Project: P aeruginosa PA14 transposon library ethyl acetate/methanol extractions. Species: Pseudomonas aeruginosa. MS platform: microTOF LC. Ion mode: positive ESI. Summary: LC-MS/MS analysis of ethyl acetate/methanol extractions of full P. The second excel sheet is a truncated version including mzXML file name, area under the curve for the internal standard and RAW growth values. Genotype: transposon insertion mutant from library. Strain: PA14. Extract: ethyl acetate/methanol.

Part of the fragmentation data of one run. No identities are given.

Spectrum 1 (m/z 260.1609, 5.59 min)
(93.064 5.4) (118.063 5.1)
(130.065 4.8) (133.048 4.3)
(146.056 10.0) (147.069 18.9)
(158.064 7.4) (159.056 4.4)
(163.055 4.1) (171.038 4.6)
(174.058 4.6) (174.987 3.1)
(175.065 39.3) (176.072 6.4)
(185.043 4.6) (186.046 5.4)
(187.060 3.4) (188.062 9.5)
(189.079 3.2) (203.090 4.4)
(258.199 3.7) (260.164 100.0)

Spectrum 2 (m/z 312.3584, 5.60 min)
(130.073 18.5) (133.048 20.2)
(134.057 21.8) (146.049 28.2)
(147.060 16.9) (159.068 20.2)
(172.076 27.4) (175.066 39.5)
(176.070 38.7) (179.057 25.0)
(186.057 28.2) (188.070 100.0)
(189.073 25.0) (197.050 18.5)
(199.059 19.4) (200.059 21.8)
(202.088 23.4) (212.016 24.2)
(226.089 16.9) (253.214 19.4)
(258.168 27.4) (296.331 34.7)

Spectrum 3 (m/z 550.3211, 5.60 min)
(116.987 9.8) (171.138 8.9)
(185.013 8.7) (185.086 10.6)
(186.015 8.0) (187.051 19.0)
(211.129 52.2) (219.015 14.8)
(221.029 8.7) (221.099 7.8)
(245.028 11.3) (263.046 16.9)
(271.125 8.7) (295.125 16.0)
(305.132 11.0) (313.123 10.5)
(317.128 13.2) (357.191 61.0)
(391.165 10.1) (399.240 8.4)
(407.277 100.0) (409.177 19.0)

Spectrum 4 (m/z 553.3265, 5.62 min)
(169.041 14.5) (173.002 12.6)
(187.060 21.1) (211.131 99.5)
(212.136 19.7) (239.159 13.7)
(245.107 18.2) (255.125 14.0)
(286.183 11.4) (287.111 14.5)
(305.128 13.5) (306.134 14.2)
(317.127 14.9) (357.188 100.0)
(358.199 14.5) (407.276 62.8)
(408.274 17.5) (409.171 16.4)
(409.294 64.5) (410.294 15.2)
(550.642 14.2) (551.625 25.4)

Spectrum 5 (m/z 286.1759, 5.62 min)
(129.079 3.5) (146.059 16.9)
(147.069 6.9) (158.065 3.2)
(159.067 6.5) (172.072 11.1)
(174.055 11.6) (175.063 43.1)
(176.067 8.5) (184.075 5.4)
(186.055 45.6) (187.051 9.0)
(188.070 23.5) (198.084 3.3)
(200.074 2.8) (202.083 8.1)
(212.109 3.8) (219.124 3.0)
(222.862 3.2) (268.177 2.7)
(269.180 2.9) (286.179 100.0)

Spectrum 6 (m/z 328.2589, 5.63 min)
(142.990 6.0) (159.067 100.0)
(172.074 48.6) (173.085 7.9)
(183.071 9.3) (184.075 17.2)
(185.017 7.7) (185.082 25.2)
(186.093 16.1) (201.052 6.2)
(203.060 8.4) (217.091 6.6)
(221.099 6.2) (237.113 8.2)
(245.105 16.8) (247.115 6.6)
(250.090 7.0) (263.113 9.1)
(264.121 9.9) (271.124 9.5)
(273.131 11.9) (326.248 96.5)

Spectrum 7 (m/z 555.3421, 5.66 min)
(189.000 10.8) (203.071 10.8)
(211.129 79.2) (239.036 9.4)
(239.161 21.3) (263.107 10.5)
(274.139 9.7) (286.181 9.9)
(300.083 9.4) (357.189 58.3)
(358.193 11.0) (383.214 9.4)
(385.222 38.1) (407.279 46.1)
(409.292 100.0) (410.295 22.1)
(411.203 15.7) (427.237 9.9)
(438.216 14.4) (535.334 22.9)
(537.339 12.7) (553.326 15.5)

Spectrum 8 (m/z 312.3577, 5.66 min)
(85.101 3.5) (146.060 4.2)
(156.083 4.1) (160.066 5.0)
(161.038 5.2) (172.073 5.2)
(175.059 21.5) (183.099 3.0)
(184.073 7.7) (186.058 9.1)
(188.075 14.1) (189.077 6.4)
(199.987 4.1) (200.077 6.8)
(212.071 5.5) (213.089 3.6)
(214.091 2.9) (240.111 3.0)
(273.211 4.2) (296.321 4.1)
(312.362 100.0)

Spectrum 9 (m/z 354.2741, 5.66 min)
(85.036 28.2) (130.998 20.0)
(158.963 26.4) (159.068 65.5)
(172.077 71.8) (173.097 30.0)
(184.065 21.8) (186.094 24.5)
(189.040 22.7) (198.089 27.3)
(201.025 18.2) (242.160 30.0)
(245.145 32.7) (352.270 100.0)

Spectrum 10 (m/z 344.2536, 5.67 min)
(97.073 12.9) (158.059 11.2)
(159.073 27.5) (160.070 18.7)
(171.030 16.2) (172.081 10.8)
(173.078 11.7) (175.054 13.8)
(186.064 17.5) (187.095 9.2)
(188.071 26.7) (190.089 10.0)
(200.095 11.2) (214.081 13.3)
(227.058 12.9) (227.135 14.2)
(240.234 11.2) (284.267 7.9)
(286.183 9.6) (327.225 15.0)
(342.236 100.0)

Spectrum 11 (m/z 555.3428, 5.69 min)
(187.056 8.0) (211.132 38.5)
(239.162 20.6) (245.041 7.6)
(270.189 7.0) (273.137 8.3)
(280.166 5.4) (305.131 10.9)
(313.098 14.1) (357.189 58.8)
(358.189 7.4) (385.223 30.2)
(386.223 6.7) (409.291 100.0)
(410.296 19.6) (411.209 8.8)
(423.203 5.4) (437.220 6.3)
(451.282 5.8) (465.249 6.8)
(535.329 8.7) (553.334 9.1)

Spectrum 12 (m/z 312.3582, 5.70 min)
(72.082 64.1) (146.057 100.0)
(154.067 22.5) (159.059 44.9)
(170.089 27.0) (174.060 62.9)
(175.059 80.9) (186.055 77.5)
(188.076 65.2) (200.086 22.5)
(202.106 38.2) (203.054 25.8)
(211.061 35.9) (214.085 50.6)
(217.189 24.7) (226.147 23.6)
(244.178 31.4) (256.134 42.7)
(274.096 23.6) (282.143 29.2)
(296.330 29.2) (297.332 52.8)

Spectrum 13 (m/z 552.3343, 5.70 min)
(85.025 26.2) (140.982 14.5)
(153.124 14.1) (169.049 20.7)
(185.014 23.4) (199.176 15.6)
(205.094 16.0) (211.132 72.7)
(227.087 17.6) (231.130 14.8)
(239.160 25.0) (263.046 18.8)
(298.348 23.8) (313.096 45.7)
(357.190 75.4) (385.219 34.8)
(409.294 100.0) (425.247 13.7)
(437.210 14.5) (451.250 18.0)
(465.250 21.1) (550.630 77.7)

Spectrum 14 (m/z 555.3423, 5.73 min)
(187.058 13.0) (211.129 68.4)
(212.136 15.0) (227.097 10.5)
(239.159 31.9) (245.025 16.2)
(272.200 8.2) (273.133 7.3)
(285.138 7.0) (286.690 7.1)
(313.100 13.5) (340.322 9.1)
(357.187 48.5) (373.139 6.8)
(385.217 52.9) (409.159 7.7)
(409.290 100.0) (410.290 13.0)
(413.208 7.7) (426.228 7.8)
(437.212 6.8) (528.637 8.2)

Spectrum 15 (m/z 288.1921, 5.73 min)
(86.080 5.5) (116.050 4.9)
(133.056 6.3) (146.060 8.5)
(147.069 9.3) (159.073 11.5)
(173.061 6.2) (174.052 5.4)
(175.062 100.0) (176.069 16.5)
(184.075 9.5) (185.087 5.5)
(186.055 97.7) (187.057 14.0)
(188.071 58.0) (189.079 7.8)
(190.089 7.5) (199.788 5.9)
(200.073 7.7) (201.083 4.3)
(202.084 11.0) (286.181 92.9)

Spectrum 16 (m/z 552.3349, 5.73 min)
(111.044 9.9) (123.117 11.4)
(167.035 9.9) (187.051 13.6)
(199.167 18.9) (209.093 14.1)
(211.130 39.1) (219.018 11.4)
(237.124 9.9) (239.162 21.0)
(268.156 8.6) (273.140 12.6)
(286.164 11.1) (331.155 12.9)
(341.137 9.1) (354.322 9.6)
(357.182 68.5) (378.998 8.6)
(385.219 18.2) (409.290 100.0)
(537.343 10.4) (550.630 34.8)

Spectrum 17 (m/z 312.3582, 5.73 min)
(72.076 25.8) (146.068 27.0)
(158.995 21.3) (174.052 28.1)
(175.073 55.1) (176.064 24.7)
(185.052 28.1) (186.059 27.0)
(188.074 100.0) (189.079 86.5)
(192.071 31.5) (196.076 23.6)
(206.090 27.0) (213.010 24.7)
(217.114 27.0) (244.168 37.1)
(271.192 34.8) (286.194 24.7)
(296.322 61.8)

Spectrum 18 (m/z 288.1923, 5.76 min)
(146.058 14.4) (147.066 12.2)
(148.074 4.0) (159.072 9.6)
(173.078 6.9) (175.063 100.0)
(176.068 12.8) (186.055 64.8)
(187.056 8.7) (188.070 24.9)
(189.074 5.6) (190.084 4.6)
(198.089 5.6) (200.069 17.5)
(200.149 4.8) (202.087 6.5)
(286.180 88.0)

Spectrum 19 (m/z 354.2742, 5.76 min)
(107.044 1.6) (113.062 2.1)
(144.045 2.8) (150.019 2.1)
(158.987 1.5) (159.063 7.6)
(160.075 2.6) (172.077 17.9)
(173.080 4.5) (186.088 6.3)
(187.156 2.1) (189.008 2.0)
(198.098 1.9) (203.021 3.1)
(214.118 2.2) (228.126 1.5)
(291.132 1.9) (311.319 2.1)
(314.917 2.1) (341.259 1.7)
(352.271 1.8) (354.278 100.0)

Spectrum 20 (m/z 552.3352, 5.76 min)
(85.025 11.9) (167.002 9.3)
(169.043 11.3) (181.160 18.9)
(182.994 9.3) (187.051 12.1)
(211.129 41.2) (239.168 12.4)
(245.035 10.4) (263.045 15.0)
(298.333 12.7) (304.207 11.6)
(315.148 9.3) (340.321 20.1)
(357.189 44.9) (385.223 17.8)
(409.288 100.0) (411.196 18.9)
(413.220 11.3) (425.250 12.1)
(546.266 11.3) (550.627 37.8)

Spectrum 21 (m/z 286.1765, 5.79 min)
(116.035 3.6) (144.076 6.1)
(146.061 20.7) (147.065 9.1)
(159.069 6.4) (160.066 3.3)
(172.081 4.0) (173.078 3.6)
(174.051 10.0) (175.062 72.1)
(186.055 59.9) (187.061 6.2)
(188.071 24.3) (189.078 5.5)
(190.080 4.0) (198.091 8.2)
(200.075 7.9) (202.086 9.1)
(216.100 4.2) (284.195 3.0)
(286.181 100.0)

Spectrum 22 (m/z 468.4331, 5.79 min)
(104.097 6.4) (147.106 8.5)
(195.978 8.0) (311.293 53.9)
(312.298 9.8) (328.321 18.3)
(329.319 4.9) (368.354 100.0)
(369.359 22.9) (412.375 7.0)
(424.304 5.2)

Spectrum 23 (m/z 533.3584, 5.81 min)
(83.080 5.1) (85.029 5.5)
(135.115 15.5) (153.127 100.0)
(154.131 7.8) (163.147 68.6)
(164.150 8.4) (171.137 44.1)
(172.144 6.4) (181.160 51.2)
(182.161 6.8) (199.169 36.1)

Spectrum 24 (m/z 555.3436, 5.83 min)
(128.992 2.4) (169.046 5.4)
(185.010 4.7) (187.056 7.6)
(203.025 5.1) (211.131 25.4)
(229.147 3.9) (239.162 16.7)
(245.041 2.5) (253.143 2.9)
(263.054 2.4) (273.135 3.8)
(274.139 3.0) (345.156 4.2)
(357.191 37.7) (358.190 5.0)
(385.221 17.6) (409.172 2.4)
(409.292 60.4) (410.296 6.6)
(461.275 4.5) (555.350 100.0)

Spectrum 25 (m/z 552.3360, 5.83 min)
(85.026 15.3) (98.978 8.5)
(116.985 10.0) (129.053 8.6)
(153.129 14.9) (177.001 16.8)
(181.157 9.2) (182.996 9.2)
(209.084 9.6) (211.129 41.5)
(219.022 9.9) (227.095 8.8)
(239.164 17.7) (263.044 16.6)
(333.157 14.0) (357.189 49.6)
(369.185 10.3) (385.219 27.9)
(409.293 100.0) (443.268 12.6)
(461.280 12.9) (550.623 26.5)

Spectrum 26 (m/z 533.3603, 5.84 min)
(83.084 5.8) (95.082 6.1)
(97.097 4.1) (107.085 13.7)
(109.101 6.6) (121.099 6.9)
(135.116 13.7) (136.118 4.3)
(153.126 100.0) (154.132 8.8)
(163.147 62.1) (164.151 12.0)
(171.136 48.8) (181.158 75.0)
(182.162 11.3) (199.169 40.9)

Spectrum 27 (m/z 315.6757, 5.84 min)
(85.030 17.0) (110.106 12.7)
(147.065 18.8) (159.067 18.8)
(174.063 21.2) (175.064 86.7)
(178.095 15.8) (186.057 45.5)
(187.051 19.4) (188.071 29.1)
(189.079 32.7) (200.073 21.8)
(214.118 14.5) (216.100 18.2)
(217.076 13.9) (231.091 13.9)
(247.145 16.4) (262.157 15.8)
(268.260 17.0) (296.326 15.8)
(312.361 17.0) (313.367 100.0)

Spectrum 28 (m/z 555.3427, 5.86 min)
(85.030 3.8) (159.091 5.3)
(201.006 4.4) (211.130 20.4)
(227.106 4.4) (239.162 13.0)
(268.166 4.3) (283.263 4.3)
(292.232 4.1) (317.131 4.3)
(357.186 26.3) (358.194 6.1)
(375.050 5.8) (385.222 11.7)
(386.207 7.2) (409.290 40.9)
(410.289 8.9) (437.015 4.6)
(520.098 5.6) (552.621 4.6)
(553.341 4.4) (555.349 100.0)

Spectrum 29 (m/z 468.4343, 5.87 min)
(102.091 14.5) (229.109 5.0)
(311.296 51.9) (312.300 8.5)
(328.321 16.6) (354.334 4.5)
(368.351 100.0) (369.364 12.8)
(465.226 4.3)

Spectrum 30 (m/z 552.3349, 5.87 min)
(105.035 16.5) (128.117 14.9)
(159.067 14.4) (173.002 16.5)
(185.060 15.4) (199.167 17.6)
(211.128 34.0) (217.189 17.0)
(229.147 31.4) (244.138 16.0)
(257.083 17.0) (270.180 20.2)
(283.265 13.8) (287.122 16.5)
(298.356 36.2) (299.354 14.4)
(330.164 17.0) (340.312 24.5)
(357.183 45.2) (405.209 14.9)
(409.291 76.1) (550.625 100.0)

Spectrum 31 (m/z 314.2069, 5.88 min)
(146.060 7.7) (147.059 12.2)
(159.067 9.0) (160.074 11.6)
(161.043 9.0) (162.056 21.9)
(174.052 16.4) (174.128 7.7)
(175.060 21.9) (186.055 19.0)
(187.062 8.7) (188.068 15.8)
(197.086 7.7) (198.089 9.3)
(202.088 19.0) (245.115 10.6)
(272.197 12.2) (294.174 9.3)
(296.335 34.4) (297.331 16.4)
(312.207 14.5) (312.363 100.0)

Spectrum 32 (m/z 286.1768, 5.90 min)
(119.070 4.3) (146.056 28.1)
(147.066 14.6) (159.067 8.7)
(160.047 5.5) (162.080 4.4)
(172.072 4.4) (174.052 18.6)
(175.063 90.5) (176.070 9.9)
(186.056 82.0) (187.049 8.1)
(188.069 27.7) (189.081 8.1)
(192.059 5.5) (198.085 5.4)
(200.069 14.1) (201.075 5.0)
(215.015 5.4) (223.099 6.4)
(240.170 4.1) (286.180 100.0)

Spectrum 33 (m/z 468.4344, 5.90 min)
(84.081 6.3) (102.091 14.7)
(123.117 6.3) (136.057 5.0)
(149.131 5.9) (185.190 4.3)
(311.292 56.0) (312.296 20.0)
(314.216 4.5) (328.323 34.9)
(332.299 4.5) (355.235 4.7)
(368.352 100.0) (369.099 5.0)
(369.356 18.4) (370.349 6.3)
(394.351 4.8) (405.852 4.8)
(412.378 13.2)

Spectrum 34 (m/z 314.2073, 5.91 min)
(118.063 11.0) (144.083 15.2)
(146.055 26.2) (158.064 10.1)
(159.067 13.1) (162.040 12.7)
(173.095 11.8) (175.062 84.0)
(176.065 36.3) (184.073 13.1)
(186.059 24.1) (188.072 21.9)
(189.070 11.0) (199.068 11.8)
(201.079 12.2) (202.092 28.7)
(216.175 12.2) (259.131 10.1)
(272.158 10.6) (296.337 18.6)
(312.186 22.4) (312.362 100.0)

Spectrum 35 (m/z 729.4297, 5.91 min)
(70.061 8.8) (142.999 8.5)
(169.051 20.4) (171.054 9.9)
(184.073 8.5) (199.194 13.9)
(239.165 26.2) (315.106 84.6)
(316.095 11.2) (333.106 37.1)
(357.123 8.5) (367.191 13.3)
(385.219 9.2) (386.210 15.3)
(402.226 9.5) (437.315 100.0)
(438.325 51.0) (459.101 10.5)
(503.236 9.5) (531.273 34.4)
(565.252 8.5) (583.388 22.4)

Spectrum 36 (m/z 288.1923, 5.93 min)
(146.060 3.1) (147.064 6.6)
(159.069 3.7) (161.050 3.4)
(162.056 4.0) (174.056 5.7)
(175.063 23.9) (176.065 6.7)
(180.082 2.2) (184.073 3.4)
(186.054 30.1) (187.056 6.7)
(188.069 13.1) (189.073 4.2)
(198.089 3.9) (200.072 5.2)
(201.074 2.5) (202.084 2.6)
(216.101 2.9) (286.180 54.8)
(288.197 100.0)

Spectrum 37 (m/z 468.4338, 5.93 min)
(82.065 7.1) (85.066 5.6)
(95.080 5.8) (102.091 29.6)
(177.016 5.1) (179.954 6.7)
(205.121 6.2) (227.184 7.1)
(228.984 4.7) (241.110 5.3)
(261.136 4.9) (262.095 5.3)
(286.194 5.3) (311.296 76.9)
(312.300 17.3) (313.291 6.0)
(328.314 25.1) (368.348 100.0)
(369.353 19.3) (388.362 6.2)
(389.481 6.7) (412.370 6.0)

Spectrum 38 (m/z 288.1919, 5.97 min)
(146.057 5.6) (147.062 3.1)
(156.075 3.5) (158.056 3.9)
(159.065 8.9) (160.072 2.7)
(162.050 2.6) (168.091 2.6)
(172.072 2.7) (174.055 9.2)
(175.063 56.2) (176.063 3.9)
(184.082 4.2) (185.078 2.8)
(186.056 33.2) (187.055 3.9)
(188.070 11.4) (200.100 2.6)
(201.083 3.1) (202.086 7.0)
(286.182 54.4) (288.196 100.0)

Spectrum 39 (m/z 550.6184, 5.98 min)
(147.075 86.0) (153.127 54.0)
(163.152 60.0) (182.167 60.0)
(183.158 52.0) (199.167 52.0)
(211.138 74.0) (243.133 70.0)
(244.128 92.0) (258.178 52.0)
(271.192 68.0) (288.084 46.0)
(298.355 100.0) (299.351 58.0)
(305.020 52.0) (311.184 50.0)
(312.186 54.0) (352.162 58.0)
(407.253 62.0) (442.147 66.0)
(490.048 38.0) (511.197 38.0)

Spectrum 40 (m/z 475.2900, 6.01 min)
(83.079 12.3) (145.049 8.9)
(191.974 9.7) (214.053 14.1)
(225.055 10.4) (251.048 87.4)
(252.041 20.8) (295.236 9.3)
(307.109 93.7) (308.100 20.8)
(310.184 8.2) (311.184 11.5)
(313.200 11.5) (321.203 11.5)
(331.219 8.6) (363.173 100.0)
(364.172 13.4) (410.384 8.2)
(419.212 10.8) (441.343 8.6)
(458.377 12.6) (473.331 10.8)

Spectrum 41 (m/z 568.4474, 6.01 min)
(123.115 23.0) (239.162 18.3)
(258.147 13.6) (284.192 7.8)
(309.208 6.9) (311.295 18.6)
(314.148 8.3) (320.187 6.6)
(347.385 6.1) (368.351 100.0)
(369.352 32.7) (370.369 6.1)
(371.208 8.3) (372.216 7.8)
(394.275 8.3) (395.390 6.1)
(435.405 6.4) (439.725 8.3)
(444.240 7.5) (456.234 6.9)
(512.336 8.0) (554.430 7.2)

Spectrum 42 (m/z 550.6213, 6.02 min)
(98.972 8.8) (168.149 9.6)
(181.145 5.3) (182.158 6.4)
(199.158 6.4) (223.109 13.1)
(253.103 7.2) (258.178 5.6)
(276.158 8.0) (296.080 9.1)
(298.346 36.8) (299.198 5.6)
(299.343 6.4) (311.206 9.6)
(312.208 6.4) (329.212 8.3)
(387.069 5.9) (392.152 7.5)
(493.454 7.5) (508.304 5.9)
(548.595 11.5) (550.629 100.0)

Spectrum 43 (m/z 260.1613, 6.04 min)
(104.058 6.6) (131.063 6.4)
(146.059 7.4) (147.066 10.6)
(159.067 5.1) (175.063 52.4)
(175.157 3.6) (176.071 11.9)
(186.060 11.3) (188.067 8.3)
(202.083 5.1) (253.194 8.7)
(258.137 5.5) (260.165 100.0)

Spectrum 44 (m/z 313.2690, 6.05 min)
(104.051 26.7) (146.060 58.9)
(154.067 32.2) (157.056 26.7)
(160.074 40.0) (160.978 27.8)
(162.056 32.2) (174.054 51.1)
(175.065 100.0) (176.064 30.0)
(184.082 40.0) (186.059 25.6)
(187.112 26.7) (188.068 70.0)
(200.072 31.1) (202.088 40.0)
(214.090 27.8) (214.921 25.6)
(242.279 35.5) (296.337 83.3)
(297.343 26.7) (298.211 36.7)

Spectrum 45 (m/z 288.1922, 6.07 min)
(81.081 2.3) (146.059 3.0)
(147.063 4.6) (158.056 9.8)
(159.072 3.7) (162.065 2.8)
(174.050 2.6) (175.062 45.1)
(176.070 7.8) (179.074 2.4)
(184.073 3.0) (186.055 40.1)
(187.065 6.8) (188.068 9.8)
(189.071 4.3) (198.093 2.6)
(200.073 4.0) (202.085 7.4)
(252.140 3.1) (278.163 3.3)
(286.180 57.3) (288.196 100.0)

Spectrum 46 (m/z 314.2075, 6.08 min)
(72.082 34.0) (92.046 18.3)
(128.883 24.2) (146.056 52.9)
(158.056 30.7) (162.056 20.3)
(170.097 24.2) (175.062 100.0)
(184.116 21.6) (186.052 47.7)
(187.063 20.3) (188.074 55.5)
(189.077 29.4) (197.077 18.9)
(200.068 41.8) (202.083 21.6)
(213.084 18.3) (270.143 18.3)
(296.339 47.1) (297.332 22.9)
(312.213 19.6) (312.361 69.9)

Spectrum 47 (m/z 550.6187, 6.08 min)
(93.070 38.0) (96.089 42.2)
(97.066 100.0) (109.098 38.0)
(119.913 67.6) (149.138 39.4)
(167.142 77.5) (168.141 38.0)
(181.165 70.4) (233.111 33.8)
(244.138 52.1) (260.158 42.2)
(270.178 43.7) (274.181 40.9)
(296.328 60.6) (298.346 45.1)
(324.996 50.7) (345.072 47.9)
(396.062 36.6) (431.410 33.8)
(441.223 56.3) (473.026 35.2)

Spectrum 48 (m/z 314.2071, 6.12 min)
(125.133 32.6) (146.050 32.6)
(146.133 21.5) (147.067 40.0)
(155.987 20.0) (159.067 22.9)
(160.070 20.0) (172.073 26.7)
(173.078 23.7) (174.052 22.9)
(175.061 100.0) (176.067 37.0)
(188.071 56.3) (199.059 30.4)
(200.059 40.0) (213.131 20.7)
(244.138 25.9) (270.195 22.9)
(296.338 41.5) (300.085 24.4)
(312.188 41.5) (312.354 43.7)

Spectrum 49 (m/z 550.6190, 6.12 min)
(102.091 3.4) (154.134 3.8)
(163.143 5.7) (171.129 4.6)
(181.170 4.5) (262.033 3.9)
(270.164 3.8) (273.137 4.1)
(281.137 3.6) (286.172 4.5)
(287.197 4.5) (288.192 4.8)
(293.213 3.8) (298.167 3.9)
(298.356 26.6) (362.164 4.3)
(379.258 3.6) (383.216 3.8)
(445.208 3.9) (465.239 3.4)
(526.075 3.6) (550.623 100.0)

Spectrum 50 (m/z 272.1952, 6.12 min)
(147.059 18.9) (158.059 15.7)
(159.069 28.1) (160.071 10.8)
(172.076 36.2) (173.061 13.0)
(175.058 22.2) (184.076 34.6)
(186.082 15.1) (187.095 17.3)
(188.072 17.3) (189.149 14.1)
(201.070 13.0) (214.128 10.3)
(244.158 17.8) (245.185 18.9)
(258.184 100.0) (259.195 97.8)
(263.107 11.3) (270.190 61.1)

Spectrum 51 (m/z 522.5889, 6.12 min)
(230.200 67.7) (258.045 64.7)
(268.302 64.7) (270.316 47.1)
(272.989 55.9) (284.159 67.7)
(375.235 73.6) (385.203 100.0)
(407.265 94.1) (438.202 76.5)
(481.268 55.9)

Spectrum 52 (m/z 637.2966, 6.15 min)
(83.046 7.7) (133.095 10.3)
(147.115 18.7) (163.015 9.1)
(181.021 9.4) (239.047 18.2)
(240.121 10.8) (257.063 8.9)
(283.086 9.1) (295.130 7.7)
(337.024 66.4) (351.174 9.8)
(393.087 64.7) (411.082 8.6)
(469.105 13.0) (474.150 10.1)
(525.178 39.3) (526.187 11.7)
(581.242 100.0) (582.245 32.6)
(583.236 8.2) (637.303 17.7)

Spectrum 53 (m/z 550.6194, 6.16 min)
(137.108 3.9) (159.067 5.0)
(186.111 6.4) (201.039 5.0)
(218.073 5.2) (228.087 4.5)
(229.147 9.3) (270.195 4.5)
(287.187 9.5) (288.225 3.7)
(296.332 4.7) (298.347 13.8)
(299.344 5.2) (318.980 3.6)
(424.251 4.5) (436.243 4.5)
(525.959 3.9) (547.816 4.1)
(548.643 5.0) (548.831 6.0)
(550.623 100.0)

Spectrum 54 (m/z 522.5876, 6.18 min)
(215.024 41.3) (217.114 34.7)
(245.185 42.7) (250.211 38.7)
(270.321 100.0) (271.331 38.7)
(273.158 38.7) (286.183 46.7)
(296.014 36.0) (298.348 69.3)
(317.195 60.0) (420.048 32.0)
(426.171 36.0) (453.939 29.3)
(516.732 30.7) (519.262 50.7)
(520.250 34.7)

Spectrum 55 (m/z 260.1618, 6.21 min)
(133.056 8.7) (146.064 10.9)
(147.067 25.2) (148.069 5.1)
(159.085 3.4) (175.061 79.2)
(176.067 7.7) (177.058 6.3)
(184.064 11.4) (186.053 18.6)
(187.057 7.7) (188.066 15.0)
(189.073 7.7) (202.092 10.9)
(258.157 5.3) (260.163 100.0)

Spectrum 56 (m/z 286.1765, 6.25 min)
(99.054 5.4) (146.059 10.4)
(147.067 15.7) (155.065 5.5)
(160.074 6.1) (162.059 13.1)
(166.064 4.2) (172.073 4.5)
(174.059 17.0) (175.061 66.4)
(176.058 4.3) (185.090 5.1)
(186.056 78.5) (187.057 9.7)
(188.072 27.4) (200.074 4.7)
(201.075 7.6) (202.087 10.7)
(214.072 4.1) (254.148 4.5)
(284.328 4.5) (286.181 100.0)

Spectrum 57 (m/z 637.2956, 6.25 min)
(147.117 16.6) (169.076 9.4)
(181.033 8.6) (222.044 6.7)
(227.039 6.7) (231.130 10.7)
(239.036 6.2) (284.267 8.0)
(292.995 6.2) (311.297 6.2)
(335.222 9.4) (337.025 55.8)
(338.033 10.2) (369.197 6.7)
(393.081 45.3) (453.301 7.2)
(469.105 13.7) (525.173 46.4)
(526.185 13.7) (581.240 100.0)
(582.244 35.4) (583.248 7.5)

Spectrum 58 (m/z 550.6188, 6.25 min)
(85.030 3.1) (85.095 3.6)
(234.085 2.1) (270.174 2.0)
(298.345 22.1) (299.346 2.1)
(362.273 2.8) (371.098 2.3)
(415.202 1.8) (427.883 4.6)
(437.229 2.1) (453.939 2.0)
(547.339 1.9) (548.634 2.1)
(550.625 100.0)

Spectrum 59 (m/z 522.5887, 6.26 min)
(84.995 34.8) (163.015 33.7)
(268.302 27.0) (270.309 100.0)
(285.052 21.4) (288.192 38.2)
(296.321 29.2) (298.353 85.4)
(299.346 54.0) (303.885 36.0)
(314.137 23.6) (427.395 24.7)
(453.287 23.6) (483.943 23.6)
(489.075 31.5) (519.270 34.8)

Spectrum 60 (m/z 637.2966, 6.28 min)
(147.117 18.8) (239.045 13.6)
(295.110 4.7) (337.023 71.5)
(338.027 5.9) (393.086 54.5)
(394.089 7.1) (449.159 5.6)
(469.118 9.9) (525.180 36.4)
(526.183 17.0) (581.243 100.0)
(582.249 27.1) (583.247 5.3)
(637.304 17.5)

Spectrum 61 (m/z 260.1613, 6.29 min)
(129.057 7.8) (146.060 5.2)
(147.063 13.9) (150.059 6.8)
(172.023 5.8) (172.082 11.6)
(174.052 5.8) (175.060 30.7)
(176.068 9.4) (177.067 8.6)
(186.094 5.0) (187.052 6.2)
(188.069 7.8) (225.046 3.8)
(244.109 6.0) (260.164 100.0)

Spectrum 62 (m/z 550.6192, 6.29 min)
(181.102 41.1) (191.066 27.4)
(240.112 37.0) (270.185 38.4)
(296.322 32.9) (298.350 100.0)
(299.365 91.8) (325.192 50.7)
(362.152 39.7) (380.166 35.6)
(423.176 28.8) (424.462 42.5)
(453.953 26.0) (503.989 39.7)
(519.358 34.2) (526.281 42.5)
(548.626 34.2)

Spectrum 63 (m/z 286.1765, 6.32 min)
(130.073 5.4) (146.059 17.5)
(147.063 10.7) (158.064 6.0)
(160.074 6.0) (172.076 6.4)
(174.055 12.1) (175.064 100.0)
(176.061 15.3) (182.107 5.6)
(184.080 6.4) (186.054 94.5)
(187.056 17.9) (188.068 30.6)
(189.070 17.7) (192.071 6.0)
(198.090 6.7) (200.071 16.1)
(202.090 21.6) (212.105 5.6)
(272.196 11.3) (273.210 6.2)
